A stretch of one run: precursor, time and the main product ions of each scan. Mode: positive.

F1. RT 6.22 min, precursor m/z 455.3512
- medium [5-25%]: 69.070, 171.117
- strong [25-60%]: 81.070, 95.085, 98.984, 107.085, 109.101, 119.086, 121.101, 133.101, 135.117, 145.101, 147.117, 159.117, 161.132, 173.132, 175.148, 187.148, 191.143, 201.163, 314.277
- very strong [60-100%]: 97.101, 125.096, 143.107, 155.010, 185.132, 437.342, 455.355

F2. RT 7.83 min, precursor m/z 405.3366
- medium [5-25%]: 55.055, 57.070, 79.054, 105.070, 119.085, 123.116, 125.096, 133.101, 135.117, 145.101, 147.117, 149.133, 263.237
- strong [25-60%]: 67.055, 69.070, 83.086, 93.070, 95.085, 97.101, 107.085, 109.101, 121.101, 387.327, 405.340
- very strong [60-100%]: 71.086, 81.070, 99.080, 275.201

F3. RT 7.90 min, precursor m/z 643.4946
- weak [0-5%]: 67.055, 83.086, 93.070, 95.085, 109.101, 121.101, 275.125, 317.207, 334.243, 335.219, 349.198, 363.177, 625.409
- medium [5-25%]: 81.070, 331.187, 333.205
- very strong [60-100%]: 333.240

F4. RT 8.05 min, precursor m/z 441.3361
- medium [5-25%]: 55.055, 57.070, 67.055, 109.065, 125.096, 161.132, 173.133, 175.148
- strong [25-60%]: 81.070, 83.086, 93.070, 97.101, 119.086, 121.101, 123.117, 133.101, 135.117, 137.132, 145.101, 147.116, 149.132, 159.117, 423.319
- very strong [60-100%]: 69.070, 95.085, 107.085, 109.101, 441.332

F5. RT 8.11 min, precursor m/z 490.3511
- weak [0-5%]: 81.019, 93.069, 123.029, 152.080, 165.076, 181.083, 194.115, 195.136, 207.098, 319.224, 336.216
- medium [5-25%]: 82.003, 95.010, 136.037, 137.045, 150.052, 164.068, 166.096, 176.105, 193.107, 225.097, 318.205, 337.234, 490.345
- strong [25-60%]: 191.141, 221.115
- very strong [60-100%]: 122.021, 177.125

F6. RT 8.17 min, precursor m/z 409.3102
- medium [5-25%]: 55.055, 57.070, 81.070, 83.086, 95.085, 107.085, 109.101, 119.086, 121.065, 121.101, 133.101, 135.117, 145.101, 147.080, 159.117, 161.132, 171.117, 173.096, 173.132, 187.148, 201.127, 201.163, 231.174, 266.166, 391.295
- strong [25-60%]: 69.070, 229.159
- very strong [60-100%]: 409.306

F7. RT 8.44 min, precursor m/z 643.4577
- weak [0-5%]: 81.070, 95.085, 261.110, 331.188, 333.203, 349.198, 351.214, 365.193
- medium [5-25%]: 331.224, 335.219
- strong [25-60%]: 349.235
- very strong [60-100%]: 317.209, 643.454

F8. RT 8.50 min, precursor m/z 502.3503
- weak [0-5%]: 92.997, 109.026, 137.045, 180.112, 194.114, 225.096, 233.152, 237.010, 262.152, 275.163, 332.228, 484.345
- medium [5-25%]: 96.018, 122.021, 150.053, 165.088, 289.213, 331.224, 349.234, 502.349
- strong [25-60%]: 175.109
- very strong [60-100%]: 261.146

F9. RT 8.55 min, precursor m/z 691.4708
- weak [0-5%]: 151.036, 205.119, 221.116, 278.885
- medium [5-25%]: 96.018, 162.185, 191.103, 235.130, 248.138, 295.152, 347.219, 521.180, 591.375
- strong [25-60%]: 265.141, 349.236, 365.230
- very strong [60-100%]: 209.115, 277.141

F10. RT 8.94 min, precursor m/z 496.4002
- medium [5-25%]: 62.053, 95.085, 109.101, 250.857, 464.376, 478.385, 487.028
- very strong [60-100%]: 496.400

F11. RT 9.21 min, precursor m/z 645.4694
- medium [5-25%]: 106.052, 185.882, 193.898, 209.115, 319.225, 333.202, 337.234, 347.220, 349.234, 351.212, 363.217, 512.505
- very strong [60-100%]: 645.469

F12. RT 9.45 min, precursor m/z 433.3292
- weak [0-5%]: 56.463, 60.099, 65.277, 66.768, 76.512
- medium [5-25%]: 139.072, 154.657, 433.327
- very strong [60-100%]: 317.245

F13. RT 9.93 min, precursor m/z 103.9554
- weak [0-5%]: 54.894, 67.922
- very strong [60-100%]: 62.929

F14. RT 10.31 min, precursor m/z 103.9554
- weak [0-5%]: 55.021, 58.066
- very strong [60-100%]: 62.929

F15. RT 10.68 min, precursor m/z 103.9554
- weak [0-5%]: 84.999, 101.122
- medium [5-25%]: 58.066
- very strong [60-100%]: 62.929

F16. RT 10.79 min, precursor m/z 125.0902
- medium [5-25%]: 69.046
- very strong [60-100%]: 125.090

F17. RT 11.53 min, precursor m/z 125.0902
- medium [5-25%]: 125.060, 125.071, 125.083
- very strong [60-100%]: 125.091

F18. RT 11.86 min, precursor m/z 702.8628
- weak [0-5%]: 305.887
- medium [5-25%]: 362.926
- strong [25-60%]: 90.977, 158.964
- very strong [60-100%]: 226.951

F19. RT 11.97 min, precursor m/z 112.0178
- weak [0-5%]: 79.997
- medium [5-25%]: 71.940, 88.004, 97.009, 106.963
- strong [25-60%]: 88.952, 98.007
- very strong [60-100%]: 70.942, 89.002

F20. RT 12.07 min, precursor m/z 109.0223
- weak [0-5%]: 51.940, 67.055, 68.935, 77.001, 85.946, 95.012, 96.009, 103.956
- medium [5-25%]: 68.943, 72.937, 77.999, 90.948
- strong [25-60%]: 86.006, 87.004
- very strong [60-100%]: 67.935

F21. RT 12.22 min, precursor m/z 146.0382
- medium [5-25%]: 55.935, 62.929, 64.928, 90.948, 97.007, 105.954, 111.108, 116.952, 118.065, 118.968, 119.975, 122.969
- strong [25-60%]: 121.966, 123.964, 124.015
- very strong [60-100%]: 122.019, 123.023

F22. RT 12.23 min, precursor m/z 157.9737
- weak [0-5%]: 111.968, 134.973, 148.018
- medium [5-25%]: 78.997
- strong [25-60%]: 97.008, 106.992
- very strong [60-100%]: 125.002

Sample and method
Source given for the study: environmental samples
Instrument: Q Exactive
Study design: Environmental samples from many habitats (soil, sediment, water, plants, animals) contributed to the Earth Microbiome Project were profiled by untargeted LC-MS/MS. The design is a cross-habitat survey without a single intervention; blanks and QC mixes are included.
Preparation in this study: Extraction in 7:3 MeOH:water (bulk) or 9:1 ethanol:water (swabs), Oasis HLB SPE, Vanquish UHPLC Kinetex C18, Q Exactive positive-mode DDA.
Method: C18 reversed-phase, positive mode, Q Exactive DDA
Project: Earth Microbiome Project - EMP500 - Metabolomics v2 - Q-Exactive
